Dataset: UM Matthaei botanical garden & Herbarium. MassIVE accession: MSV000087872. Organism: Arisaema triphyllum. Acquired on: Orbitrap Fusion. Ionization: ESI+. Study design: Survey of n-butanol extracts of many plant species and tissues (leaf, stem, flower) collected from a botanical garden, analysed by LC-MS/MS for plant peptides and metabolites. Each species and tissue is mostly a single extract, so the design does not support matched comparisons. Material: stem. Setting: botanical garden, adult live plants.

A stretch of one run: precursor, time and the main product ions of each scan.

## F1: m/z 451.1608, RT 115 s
≤ 5 %:
104.1072
5–20 %:
136.0617	268.1035
> 50 %:
184.0637

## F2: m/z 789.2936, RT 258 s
≤ 5 %:
78.9910
5–20 %:
119.9354	205.0459	208.8556	253.0965	415.1361	746.3557	775.6040
20–50 %:
379.1353
> 50 %:
789.2934

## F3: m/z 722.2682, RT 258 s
≤ 5 %:
53.9819	82.9120	95.9284	149.0585	167.0700	177.0537	191.0705	313.0739	330.1658	391.1778	670.5479
5–20 %:
163.0751	181.0860	195.1016	197.0811	301.0739
20–50 %:
193.0857
> 50 %:
209.0806	211.0962

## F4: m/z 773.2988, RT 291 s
≤ 5 %:
159.0413	167.0703	189.0521	303.0493	366.1280	370.1383	383.1457	393.1533	396.1360	409.1459	413.1578	415.1717	459.3016	471.1595	485.1870	561.1898	577.2275	689.3540
5–20 %:
365.1188
20–50 %:
379.1359	576.2172
> 50 %:
773.2982

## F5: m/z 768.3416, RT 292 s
≤ 5 %:
147.0443	149.0583	165.0910	195.1035	213.1119	270.1920	287.1995	327.1250	361.1556	373.1592
5–20 %:
151.0753	161.0597	163.0755	181.0859	187.0757	191.0695	193.0864	205.0860	207.1016	209.0807	217.0866	269.1894	285.1110	297.1118	311.1263	323.1260	329.1379	341.1359	359.1486	371.1471	372.1522
20–50 %:
179.0703	211.0964	315.1220
> 50 %:
137.0597	167.0702

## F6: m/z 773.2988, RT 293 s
≤ 5 %:
129.9908
5–20 %:
200.8354	379.1371	471.1623	576.2154	747.6631
> 50 %:
773.2957

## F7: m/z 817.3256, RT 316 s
≤ 5 %:
128.1099	145.1344	234.0851	302.9398	575.2115
5–20 %:
233.0773	379.1354	443.1688	444.1740	589.2264
20–50 %:
655.2720
> 50 %:
817.3239

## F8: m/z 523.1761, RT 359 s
≤ 5 %:
235.0609	269.1888	284.6995	289.0530	437.1832
5–20 %:
401.1376	453.2492
> 50 %:
403.1175	523.1732

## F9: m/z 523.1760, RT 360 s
≤ 5 %:
420.8050
5–20 %:
401.1388
> 50 %:
403.1172	523.1741

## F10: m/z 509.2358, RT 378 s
≤ 5 %:
50.0427	81.8787	86.0969	108.0818	245.0620	291.8195	335.6556	335.6790	423.2326
5–20 %:
465.2451
20–50 %:
289.0526
> 50 %:
509.2350

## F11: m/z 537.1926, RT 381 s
5–20 %:
72.1010	167.0553	212.8318	224.7381	271.2587	299.0595	402.6796
20–50 %:
300.0643
> 50 %:
417.1349	537.1929

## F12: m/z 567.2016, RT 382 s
≤ 5 %:
64.8888	82.9124	120.0618	162.9946	185.2021	243.9794	447.1472	519.5660
5–20 %:
431.1495
20–50 %:
429.1318	567.2001
> 50 %:
403.1172	457.1641

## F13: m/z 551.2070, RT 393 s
≤ 5 %:
309.1101	386.7597
5–20 %:
121.0286
20–50 %:
387.1206	551.2041
> 50 %:
413.1381	431.1483

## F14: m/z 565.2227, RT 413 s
≤ 5 %:
129.1275	137.0594	151.8561	168.9466	175.0678	186.9524	247.9296	282.0186	452.3085
5–20 %:
335.6580	447.1633	547.1729	565.2306
> 50 %:
297.1119	429.1696

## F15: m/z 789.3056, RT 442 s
≤ 5 %:
109.1010	121.1009	123.1165	133.1010	135.1168	147.1164	149.1323	173.1321	184.0734	191.0007	205.1947	239.2368	289.2159	325.2368	465.2502	523.2090	533.2394	563.4661	771.4694
5–20 %:
215.1791	233.1898	307.2261	401.1383	539.2878	545.4576
20–50 %:
313.2733	389.1741
> 50 %:
789.3049

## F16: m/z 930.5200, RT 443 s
≤ 5 %:
149.0598	181.0845	195.0650	210.0885	225.0757	267.1005	268.2640	297.1113	325.1064	367.1180	387.1443	399.1435	930.5191
5–20 %:
167.0702	177.0546	219.1013	233.0805	235.0962	286.2738	357.1327	385.1274	417.1538
20–50 %:
181.0493	209.0806	263.0912
> 50 %:
191.0701	304.2842

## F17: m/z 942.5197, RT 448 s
≤ 5 %:
149.0596	173.0592	193.0865	205.0860	220.0964	245.0800	267.1007	325.1063	367.1173	387.1431	399.1446	506.3456	698.2772
5–20 %:
72.0450	177.0547	181.0848	195.0646	210.0886	219.1023	232.0965	233.0806	235.0962	250.1071	262.1071	280.1174	298.2737	357.1329	385.1273	488.3363	924.5080
20–50 %:
167.0702	181.0493	209.0806	263.0910	417.1538
> 50 %:
191.0701

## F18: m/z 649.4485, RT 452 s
≤ 5 %:
59.0498	239.1620	251.1243	267.1554	283.1523	339.2149
5–20 %:
131.1069	269.1716	299.1827	369.2249
20–50 %:
193.1196
> 50 %:
177.0882	207.0988	223.1300	253.1405

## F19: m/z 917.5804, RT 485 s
≤ 5 %:
69.0706	465.2271	477.2606	479.2408	480.2510	520.2476	537.2502	561.2130	638.2541	830.5688	858.5626	899.5280
5–20 %:
521.2565	547.2350	580.2696	606.2466	621.2320	799.5508
20–50 %:
503.2437	551.2668	552.2746	565.2442	607.2555	885.5518
> 50 %:
579.2613	639.2816	917.5715

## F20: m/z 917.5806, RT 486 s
≤ 5 %:
465.2291	480.2490	520.2465	545.2154	561.2139	589.2454	605.2390	638.2681	830.5626	858.5624	899.5308
5–20 %:
521.2554	547.2331	580.2667	606.2466	621.2317	799.5505
20–50 %:
503.2444	551.2661	552.2745	565.2446	607.2547	885.5516
> 50 %:
579.2611	639.2816	917.5747

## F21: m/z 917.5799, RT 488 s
≤ 5 %:
465.2256	480.2488	517.2238	520.2465	561.2166	638.2745	830.5695	858.5646	899.5363
5–20 %:
521.2553	547.2337	580.2703	606.2469	621.2373	799.5512
20–50 %:
503.2451	551.2656	552.2748	565.2443	607.2547	885.5520	917.5720
> 50 %:
579.2608	639.2815

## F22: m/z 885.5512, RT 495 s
≤ 5 %:
533.2582	592.2682	689.2408	767.2902	807.3211
5–20 %:
579.2597	593.2750	857.5568	867.5383
20–50 %:
606.2466
> 50 %:
547.2336	607.2545	885.5462

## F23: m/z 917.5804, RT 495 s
≤ 5 %:
465.2263	480.2473	517.2205	520.2443	545.2089	561.2074	589.2339	605.2330	638.2685	830.5626	843.5267	858.5609
5–20 %:
521.2549	547.2337	580.2704	606.2477	621.2332	799.5550	899.5262
20–50 %:
503.2442	551.2656	552.2751	565.2445	607.2550	885.5522
> 50 %:
579.2611	639.2817	917.5703

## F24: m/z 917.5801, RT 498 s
≤ 5 %:
69.0704	465.2257	477.2635	480.2508	517.2155	520.2425	537.2472	545.2141	561.2108	605.2352	611.2465	638.2530	830.5658	857.5416	858.5550	899.5264
5–20 %:
521.2545	547.2328	580.2652	606.2482	621.2313	799.5518
20–50 %:
503.2444	551.2658	552.2758	565.2449	607.2548	885.5516
> 50 %:
579.2610	639.2812	917.5698

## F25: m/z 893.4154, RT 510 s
5–20 %:
95.0858	294.9590	298.9509	336.9669	407.1876	602.8150
20–50 %:
354.9781	372.9890	615.1936	633.2026
> 50 %:
333.1508	335.2585
